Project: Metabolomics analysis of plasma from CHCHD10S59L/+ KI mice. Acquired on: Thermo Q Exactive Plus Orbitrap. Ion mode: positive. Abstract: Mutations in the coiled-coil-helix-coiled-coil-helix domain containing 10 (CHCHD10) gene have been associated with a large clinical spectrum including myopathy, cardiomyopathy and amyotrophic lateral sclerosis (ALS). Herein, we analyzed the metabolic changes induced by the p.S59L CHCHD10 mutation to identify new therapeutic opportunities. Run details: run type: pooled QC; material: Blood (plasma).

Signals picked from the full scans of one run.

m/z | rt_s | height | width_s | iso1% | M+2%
102.056 | 590 | 7.1e5 | 6 | - | -
171.077 | 590 | 2.5e6 | 5 | - | -
520.651 | 590 | 7.9e5 | 3 | - | -
230.096 | 590 | 6.8e5 | 3 | - | -
778.993 | 590 | 2.0e6 | 2 | 84 | -
588.317 | 590 | 1.2e6 | 3 | 53 | -
83.061 | 590 | 1.1e6 | 9 | - | -
468.310 | 590 | 9.6e5 | 3 | - | -
520.827 | 590 | 5.8e5 | 4 | - | -
502.329 | 591 | 1.5e6 | 3 | - | -
619.257 | 591 | 4.1e5 | 3 | - | -
566.312 | 591 | 7.6e5 | 6 | - | -
520.023 | 591 | 6.5e5 | 2 | - | -
316.224 | 591 | 4.0e5 | 2 | - | -
664.380 | 591 | 8.8e5 | 3 | - | -
536.296 | 591 | 6.6e5 | 2 | - | -
420.287 | 591 | 4.5e5 | 4 | - | -
116.071 | 591 | 2.7e6 | 7 | - | -
766.994 | 591 | 2.5e6 | 2 | 117 | -
143.082 | 591 | 1.7e6 | 4 | - | -
332.693 | 591 | 1.1e6 | 4 | 59 | -
570.342 | 591 | 7.0e5 | 4 | - | -
496.624 | 592 | 1.1e6 | 3 | 30 | -
596.264 | 592 | 5.4e5 | 5 | - | -
105.111 | 592 | 5.1e5 | 6 | - | -
496.051 | 593 | 2.1e6 | 4 | 32 | -
125.000 | 593 | 1.9e6 | 5 | - | -
770.968 | 593 | 6.5e5 | 3 | 106 | -
98.985 | 593 | 1.6e6 | 5 | - | -
523.299 | 593 | 1.3e6 | 4 | 53 | -
185.077 | 593 | 6.0e5 | 4 | - | -
58.065 | 593 | 5.5e5 | 5 | - | -
497.783 | 593 | 4.4e5 | 4 | - | -
522.798 | 593 | 1.1e6 | 3 | - | -
599.441 | 593 | 6.7e5 | 4 | - | -
496.637 | 594 | 1.9e6 | 3 | 23 | -
478.314 | 594 | 5.4e5 | 1 | - | -
106.087 | 594 | 1.3e6 | 8 | - | -
595.258 | 594 | 8.4e5 | 4 | - | -
151.116 | 594 | 5.1e5 | 16 | - | -
479.334 | 595 | 7.8e5 | 5 | - | -
518.813 | 595 | 5.0e5 | 2 | - | -
192.062 | 595 | 1.6e6 | 11 | - | -
160.097 | 595 | 1.6e6 | 5 | - | -
522.357 | 595 | 1.1e6 | 3 | - | -
538.352 | 595 | 5.9e5 | 3 | - | -
153.033 | 595 | 1.4e6 | 11 | - | -
289.177 | 595 | 6.3e5 | 5 | 45 | -
568.326 | 596 | 1.0e6 | 3 | - | -
200.092 | 596 | 9.3e5 | 3 | - | -
754.487 | 596 | 6.4e5 | 1 | - | -
287.111 | 596 | 9.8e5 | 3 | - | -
506.318 | 596 | 4.8e5 | 3 | 75 | -
279.171 | 596 | 1.1e6 | 3 | 19 | -
72.082 | 596 | 5.9e5 | 2 | - | -
498.163 | 596 | 4.6e5 | 5 | - | -
152.039 | 596 | 4.2e5 | 7 | - | -
532.281 | 597 | 2.2e6 | 4 | - | -
516.307 | 597 | 2.2e6 | 4 | 28 | -
497.160 | 597 | 2.0e6 | 5 | - | -
162.076 | 597 | 1.7e6 | 5 | 6 | -
72.082 | 597 | 8.1e5 | 1 | - | -
668.415 | 597 | 4.5e5 | 4 | - | -
90.056 | 597 | 4.2e5 | 3 | - | -
319.151 | 597 | 4.2e5 | 2 | - | -
74.097 | 597 | 7.8e5 | 3 | - | -
562.301 | 597 | 4.3e5 | 3 | - | -
83.061 | 598 | 9.3e5 | 2 | - | -
159.113 | 598 | 7.4e5 | 4 | - | -
263.169 | 598 | 7.7e5 | 4 | - | -
533.285 | 598 | 5.9e5 | 4 | - | -
86.061 | 598 | 5.0e5 | 1 | - | -
584.336 | 599 | 1.9e6 | 4 | 38 | 10
520.282 | 599 | 4.3e5 | 3 | 38 | -
564.367 | 599 | 4.3e5 | 5 | 36 | -
248.150 | 599 | 1.4e6 | 3 | 12 | -
60.045 | 600 | 4.5e5 | 13 | - | -
152.071 | 600 | 4.5e5 | 4 | - | -
72.082 | 601 | 7.2e5 | 6 | - | -
141.066 | 601 | 4.8e5 | 7 | - | -
189.124 | 601 | 4.8e5 | 11 | - | -
316.224 | 601 | 9.7e5 | 4 | - | -
88.076 | 603 | 1.6e6 | 13 | - | -
540.367 | 603 | 2.2e6 | 3 | 26 | 5
170.118 | 604 | 5.3e5 | 2 | - | -
114.067 | 604 | 1.0e6 | 6 | - | -
106.087 | 604 | 1.5e6 | 10 | 7 | -
176.165 | 604 | 1.1e6 | 5 | - | -
708.447 | 604 | 7.9e5 | 3 | 46 | -
103.039 | 604 | 6.8e5 | 1 | - | -
127.051 | 604 | 5.5e5 | 2 | - | -
141.959 | 605 | 6.3e5 | 11 | - | -
130.050 | 605 | 1.4e6 | 7 | - | -
104.108 | 605 | 2.8e6 | 3 | - | -
692.416 | 605 | 6.0e5 | 3 | 34 | -
144.982 | 605 | 4.5e5 | 11 | - | -
416.112 | 605 | 4.3e5 | 3 | - | -
138.055 | 606 | 3.1e6 | 1 | - | -
74.097 | 606 | 9.1e5 | 12 | - | -
582.321 | 606 | 7.8e5 | 2 | - | -
558.320 | 606 | 9.3e5 | 3 | - | -
60.081 | 606 | 7.2e5 | 1 | - | -
290.127 | 606 | 4.9e5 | 10 | - | -
560.336 | 606 | 2.4e6 | 4 | - | -
184.095 | 606 | 7.9e5 | 4 | - | -
85.029 | 606 | 5.7e5 | 3 | - | -
192.069 | 606 | 4.2e5 | 11 | - | -
106.087 | 607 | 1.6e6 | 8 | - | -
324.222 | 607 | 7.9e5 | 2 | - | -
578.347 | 607 | 4.6e5 | 4 | - | -
103.040 | 607 | 2.2e6 | 4 | - | -
162.382 | 607 | 4.4e5 | 3 | - | -
139.988 | 607 | 5.6e5 | 9 | - | -
200.069 | 607 | 5.2e5 | 3 | - | -
124.087 | 607 | 4.0e5 | 10 | - | -
323.218 | 608 | 2.9e6 | 3 | - | -
165.120 | 608 | 7.8e5 | 4 | - | -
561.340 | 608 | 6.9e5 | 4 | - | -
271.666 | 608 | 4.2e5 | 4 | - | -
164.113 | 608 | 4.4e5 | 2 | - | -
122.097 | 608 | 2.1e6 | 300 | - | -
299.161 | 608 | 8.7e5 | 4 | - | -
184.986 | 608 | 5.8e5 | 8 | - | -
319.224 | 608 | 3.0e6 | 4 | 19 | -
160.134 | 608 | 1.3e6 | 1 | - | -
175.108 | 608 | 1.0e6 | 6 | - | -
136.112 | 608 | 5.1e5 | 22 | - | -
490.819 | 608 | 4.4e5 | 15 | - | -
162.134 | 609 | 2.9e6 | 2 | - | -
118.120 | 609 | 1.7e6 | 3 | - | -
157.046 | 609 | 6.4e5 | 5 | - | -
740.797 | 609 | 5.4e5 | 3 | - | -
160.122 | 609 | 4.9e5 | 5 | - | -
538.352 | 609 | 3.1e6 | 8 | 28 | -
196.074 | 609 | 4.7e5 | 6 | - | -
147.085 | 609 | 4.6e5 | 32 | - | -
313.153 | 609 | 4.3e5 | 5 | - | -
317.255 | 609 | 4.6e5 | 4 | - | -
86.061 | 610 | 8.0e5 | 5 | - | -
562.352 | 610 | 5.4e5 | 5 | - | -
315.229 | 610 | 5.9e5 | 4 | - | -
236.163 | 610 | 4.4e5 | 3 | - | -
274.125 | 610 | 4.1e5 | 4 | - | -
59.074 | 610 | 2.0e6 | 5 | - | -
162.168 | 610 | 8.3e5 | 5 | - | -
114.092 | 610 | 6.8e5 | 22 | - | -
255.134 | 610 | 2.4e6 | 3 | - | -
113.964 | 610 | 6.2e5 | 24 | - | -
150.128 | 610 | 4.5e5 | 3 | - | -
297.179 | 611 | 1.7e6 | 4 | 15 | -
151.116 | 611 | 4.9e5 | 6 | - | -
176.011 | 611 | 4.4e5 | 2 | - | -
273.122 | 611 | 2.7e6 | 4 | - | -
348.071 | 611 | 2.4e6 | 5 | - | -
256.138 | 611 | 4.9e5 | 3 | - | -
120.102 | 611 | 4.7e5 | 198 | - | -
128.071 | 612 | 1.9e6 | 289 | - | -
120.093 | 612 | 1.5e6 | 6 | - | -
189.124 | 612 | 8.4e5 | 3 | - | -
184.073 | 612 | 6.3e5 | 4 | - | -
180.100 | 612 | 4.7e5 | 3 | - | -
160.125 | 612 | 4.2e5 | 3 | - | -
110.009 | 612 | 9.5e5 | 16 | - | -
196.097 | 612 | 4.9e5 | 5 | - | -
60.045 | 613 | 5.6e5 | 9 | - | -
61.041 | 613 | 7.3e5 | 11 | - | -
262.129 | 613 | 6.6e5 | 4 | - | -
510.320 | 613 | 5.2e5 | 11 | - | -
560.336 | 614 | 9.5e5 | 6 | - | -
174.113 | 614 | 6.2e5 | 4 | - | -
59.074 | 614 | 4.2e5 | 2 | - | -
83.061 | 615 | 1.5e6 | 16 | - | -
664.384 | 615 | 1.3e6 | 3 | 37 | 9
279.171 | 615 | 8.2e5 | 3 | - | -
118.053 | 615 | 6.0e5 | 1 | - | -
152.071 | 616 | 1.4e6 | 4 | - | -
558.320 | 616 | 9.3e5 | 4 | - | -
72.082 | 616 | 6.4e5 | 1 | - | -
61.041 | 616 | 6.3e5 | 2 | - | -
480.346 | 616 | 4.1e5 | 4 | 31 | -
88.076 | 616 | 1.8e6 | 7 | - | -
118.100 | 617 | 5.8e5 | 3 | - | -
83.061 | 617 | 9.4e5 | 3 | - | -
74.097 | 617 | 9.2e5 | 3 | - | -
176.128 | 617 | 1.5e6 | 4 | 11 | -
61.041 | 617 | 5.8e5 | 2 | - | -
60.045 | 618 | 4.5e5 | 4 | - | -
187.108 | 619 | 5.2e5 | 5 | - | -
189.124 | 619 | 2.9e6 | 4 | 9 | -
58.066 | 619 | 5.9e5 | 1 | - | -
61.041 | 619 | 5.6e5 | 2 | - | -
144.084 | 620 | 1.4e6 | 2 | - | -
213.124 | 620 | 1.1e6 | 7 | 13 | -
540.367 | 620 | 6.2e5 | 6 | 26 | -
556.303 | 620 | 5.0e5 | 5 | 38 | -
151.116 | 620 | 4.4e5 | 45 | - | -
116.071 | 621 | 3.1e6 | 13 | - | -
160.134 | 621 | 9.6e5 | 1 | - | -
114.067 | 621 | 9.5e5 | 7 | - | -
170.118 | 621 | 7.6e5 | 1 | - | -
678.400 | 621 | 5.3e5 | 3 | 40 | -
145.099 | 622 | 2.1e6 | 4 | - | -
265.203 | 622 | 4.6e5 | 5 | - | -
129.066 | 622 | 2.2e6 | 4 | 9 | -
84.081 | 622 | 1.1e6 | 5 | - | -
267.134 | 622 | 1.0e6 | 4 | 17 | -
182.058 | 622 | 2.8e6 | 5 | - | -
518.325 | 622 | 2.1e6 | 5 | 28 | -
287.197 | 622 | 1.9e6 | 3 | 17 | -
259.666 | 622 | 1.7e6 | 3 | 42 | -
224.627 | 622 | 4.4e5 | 3 | - | -
88.076 | 622 | 1.5e6 | 2 | - | -
58.066 | 622 | 9.8e5 | 3 | - | -
83.061 | 623 | 1.2e6 | 6 | - | -
547.387 | 623 | 8.4e5 | 4 | 41 | -
74.097 | 623 | 8.8e5 | 6 | - | -
61.041 | 623 | 6.4e5 | 2 | - | -
60.045 | 623 | 4.9e5 | 18 | - | -
119.090 | 623 | 2.6e6 | 5 | - | -
160.134 | 623 | 1.3e6 | 2 | - | -
86.061 | 623 | 6.6e5 | 8 | - | -
72.082 | 624 | 6.8e5 | 12 | - | -
574.315 | 624 | 5.5e5 | 4 | 27 | -
110.072 | 624 | 4.4e5 | 3 | - | -
511.324 | 624 | 9.6e5 | 8 | - | -
454.330 | 624 | 4.8e5 | 3 | - | -
600.331 | 625 | 4.5e5 | 14 | 35 | -
578.347 | 625 | 4.0e5 | 5 | - | -
83.061 | 625 | 9.2e5 | 3 | 9 | -
539.356 | 625 | 7.2e5 | 8 | - | -
588.272 | 625 | 1.0e6 | 3 | - | -
192.062 | 625 | 4.3e5 | 17 | - | -
61.041 | 626 | 5.7e5 | 1 | - | -
572.297 | 626 | 1.6e6 | 3 | 32 | -
508.305 | 626 | 6.7e5 | 5 | 27 | -
538.352 | 627 | 2.1e6 | 7 | - | -
83.061 | 628 | 9.0e5 | 1 | - | -
566.310 | 628 | 5.1e5 | 8 | 38 | -
61.041 | 628 | 5.7e5 | 2 | - | -
86.061 | 629 | 6.1e5 | 3 | - | -
533.371 | 629 | 7.3e5 | 3 | 29 | -
61.041 | 629 | 5.8e5 | 2 | - | -
191.103 | 630 | 1.5e6 | 3 | 8 | -
112.076 | 630 | 1.3e6 | 6 | 7 | -
197.090 | 630 | 1.0e6 | 4 | 7 | -
152.071 | 630 | 7.4e5 | 4 | 9 | -
213.064 | 630 | 5.0e5 | 4 | - | -
130.050 | 631 | 4.7e5 | 2 | - | -
219.098 | 631 | 5.8e5 | 3 | - | -
72.045 | 631 | 5.4e5 | 5 | - | -
650.368 | 631 | 1.5e6 | 3 | 40 | 8
576.331 | 631 | 1.1e6 | 12 | - | -
564.295 | 631 | 6.2e5 | 3 | 29 | -
72.082 | 633 | 7.2e5 | 34 | - | -
590.310 | 633 | 2.6e6 | 4 | 32 | -
261.145 | 634 | 1.0e6 | 3 | 12 | -
508.305 | 635 | 1.6e6 | 5 | - | -
265.155 | 635 | 5.7e5 | 4 | 21 | -
592.326 | 636 | 1.4e6 | 5 | - | -
509.308 | 636 | 4.5e5 | 5 | - | -
83.061 | 636 | 1.1e6 | 12 | - | -
593.330 | 637 | 4.3e5 | 5 | - | -
190.119 | 637 | 1.2e6 | 4 | 8 | -
114.067 | 638 | 7.0e5 | 5 | - | -
129.066 | 638 | 4.7e5 | 4 | - | -
512.336 | 639 | 2.4e6 | 5 | 28 | 5
548.300 | 639 | 2.0e6 | 5 | 32 | -
257.125 | 639 | 4.5e5 | 4 | 12 | -
594.342 | 639 | 4.0e5 | 3 | 27 | -
114.067 | 639 | 7.0e5 | 4 | - | -
86.061 | 639 | 5.8e5 | 5 | - | -
195.074 | 640 | 7.4e5 | 3 | - | -
102.056 | 641 | 1.1e6 | 4 | 6 | -
61.041 | 641 | 5.8e5 | 3 | - | -
590.310 | 642 | 2.1e6 | 5 | - | -
201.124 | 642 | 7.7e5 | 4 | 15 | -
130.050 | 643 | 1.5e6 | 14 | - | -
114.067 | 643 | 9.8e5 | 2 | 6 | -
160.134 | 643 | 9.6e5 | 1 | - | -
319.151 | 643 | 4.8e5 | 2 | - | -
223.989 | 643 | 7.2e5 | 36 | - | -
143.082 | 643 | 4.6e5 | 1 | - | -
504.835 | 643 | 4.2e5 | 24 | - | -
591.314 | 643 | 6.7e5 | 5 | - | -
566.310 | 643 | 1.5e6 | 5 | 29 | -
61.041 | 644 | 5.7e5 | 1 | - | -
215.139 | 645 | 4.3e5 | 4 | - | -
510.320 | 645 | 5.2e5 | 8 | - | -
290.135 | 645 | 4.3e5 | 3 | 16 | -
114.067 | 645 | 6.5e5 | 17 | - | -
70.066 | 646 | 1.6e6 | 6 | - | -
115.087 | 646 | 7.7e5 | 5 | - | -
61.041 | 646 | 5.6e5 | 2 | - | -
113.071 | 646 | 2.5e6 | 5 | 7 | -
574.313 | 646 | 1.4e6 | 6 | 27 | -
114.055 | 646 | 8.1e5 | 6 | - | -
590.287 | 646 | 1.4e6 | 4 | 26 | 11
534.320 | 646 | 6.7e5 | 6 | 33 | -
450.226 | 646 | 4.1e5 | 5 | 25 | -
187.144 | 648 | 1.3e6 | 5 | 9 | -
167.082 | 648 | 5.1e5 | 4 | 11 | -
138.055 | 649 | 7.1e5 | 10 | - | -
230.150 | 650 | 8.3e5 | 4 | 12 | -
86.061 | 650 | 1.1e6 | 13 | - | -
694.431 | 651 | 7.4e5 | 4 | 36 | 9
278.081 | 651 | 7.1e5 | 3 | 9 | -
61.041 | 652 | 5.7e5 | 10 | - | -
83.061 | 653 | 1.5e6 | 18 | - | -
511.818 | 653 | 7.4e5 | 4 | 70 | -
178.087 | 654 | 8.2e5 | 5 | 12 | -
88.076 | 654 | 1.8e6 | 40 | - | -
74.097 | 655 | 8.5e5 | 36 | 6 | -
229.119 | 655 | 9.7e5 | 5 | 14 | -
185.129 | 655 | 6.9e5 | 5 | - | -
527.851 | 656 | 4.6e5 | 13 | - | -
614.348 | 656 | 8.8e5 | 4 | 28 | -
614.849 | 657 | 5.8e5 | 4 | 13 | -
550.315 | 659 | 1.4e6 | 4 | 30 | -
249.109 | 660 | 5.9e5 | 4 | 12 | -
75.027 | 660 | 4.7e5 | 2 | - | -
74.024 | 660 | 1.0e6 | 2 | - | -
482.253 | 660 | 6.6e5 | 3 | 32 | -
680.416 | 660 | 4.7e5 | 3 | 35 | -
258.145 | 660 | 4.0e5 | 4 | - | -
130.050 | 660 | 4.7e5 | 11 | - | -
144.066 | 660 | 1.3e6 | 41 | - | -
61.041 | 660 | 6.3e5 | 2 | - | -
74.097 | 660 | 6.0e5 | 4 | - | -
566.311 | 661 | 2.6e6 | 8 | 25 | -
455.140 | 661 | 2.0e6 | 3 | 19 | -
487.077 | 661 | 4.0e5 | 4 | 22 | -
145.097 | 661 | 1.5e6 | 2 | 9 | -
199.072 | 661 | 3.0e6 | 5 | 9 | -
167.057 | 661 | 1.7e6 | 5 | - | -
74.061 | 661 | 6.6e5 | 257 | - | -
74.024 | 661 | 1.5e6 | 4 | - | -
511.818 | 661 | 8.2e5 | 4 | 63 | -
594.342 | 661 | 6.5e5 | 6 | 41 | -
201.124 | 661 | 5.8e5 | 3 | - | -
291.119 | 661 | 5.6e5 | 17 | - | -
99.092 | 661 | 5.0e5 | 5 | - | -
262.140 | 661 | 4.7e5 | 9 | - | -
564.295 | 662 | 1.6e6 | 6 | 26 | -
433.158 | 662 | 1.6e6 | 4 | 23 | -
218.080 | 662 | 1.6e6 | 5 | - | -
168.049 | 662 | 1.5e6 | 5 | 7 | -
83.061 | 662 | 1.0e6 | 1 | - | -
112.076 | 662 | 7.0e5 | 30 | - | -
309.130 | 662 | 2.7e6 | 18 | 13 | -
75.027 | 662 | 8.4e5 | 4 | - | -
312.028 | 662 | 6.3e5 | 4 | - | -
114.092 | 662 | 5.9e5 | 47 | - | -
614.311 | 662 | 5.4e5 | 8 | - | -
604.290 | 662 | 4.5e5 | 7 | - | -
141.959 | 663 | 1.0e6 | 5 | - | -
173.092 | 663 | 8.9e5 | 12 | 8 | -
498.357 | 664 | 7.5e5 | 3 | 28 | -
692.020 | 664 | 7.0e5 | 9 | - | -
344.015 | 664 | 2.8e6 | 10 | - | -
294.130 | 664 | 7.7e5 | 4 | - | -
114.092 | 664 | 5.5e5 | 2 | - | -
691.014 | 665 | 1.4e6 | 8 | - | -
282.280 | 665 | 7.4e5 | 2 | - | -
708.041 | 665 | 6.0e5 | 6 | 29 | -
296.259 | 665 | 4.1e5 | 2 | - | -
293.099 | 665 | 2.1e6 | 6 | 14 | -
348.013 | 665 | 7.8e5 | 9 | - | -
159.969 | 665 | 4.7e5 | 25 | - | -
381.987 | 665 | 6.0e5 | 13 | - | -
113.964 | 665 | 6.7e5 | 42 | - | -
303.024 | 665 | 5.7e5 | 10 | - | -
598.337 | 666 | 5.8e5 | 11 | 36 | -
336.193 | 666 | 4.5e5 | 4 | 28 | -
141.959 | 666 | 1.1e6 | 19 | - | -
474.226 | 666 | 5.2e5 | 4 | 35 | -
154.991 | 666 | 4.9e5 | 19 | - | -
286.152 | 668 | 4.1e5 | 3 | 16 | -
568.326 | 669 | 1.4e6 | 7 | 28 | -
170.118 | 669 | 6.2e5 | 9 | - | -
367.992 | 670 | 5.2e5 | 24 | - | -
130.050 | 670 | 6.4e5 | 9 | - | -
384.216 | 671 | 1.5e6 | 3 | 19 | -
652.384 | 671 | 6.0e5 | 3 | 35 | -
464.242 | 671 | 4.9e5 | 3 | 22 | -
114.092 | 672 | 5.2e5 | 32 | - | -
205.082 | 674 | 1.3e6 | 4 | 8 | -
590.310 | 675 | 1.6e6 | 13 | 33 | -
283.141 | 677 | 5.2e5 | 4 | 15 | -
132.077 | 678 | 2.9e6 | 1 | - | -
452.242 | 678 | 4.0e5 | 3 | 29 | -
61.041 | 678 | 5.8e5 | 5 | - | -
454.221 | 678 | 5.3e5 | 8 | 21 | -
568.326 | 679 | 2.6e6 | 5 | 31 | -
440.242 | 681 | 1.6e6 | 5 | 21 | 3
480.237 | 681 | 1.6e6 | 4 | 21 | 4
198.088 | 681 | 6.9e5 | 4 | 11 | -
604.408 | 682 | 7.6e5 | 4 | 31 | -
217.155 | 684 | 9.2e5 | 3 | 11 | -
532.304 | 685 | 5.2e5 | 3 | 31 | -
590.310 | 686 | 7.1e5 | 6 | 34 | -
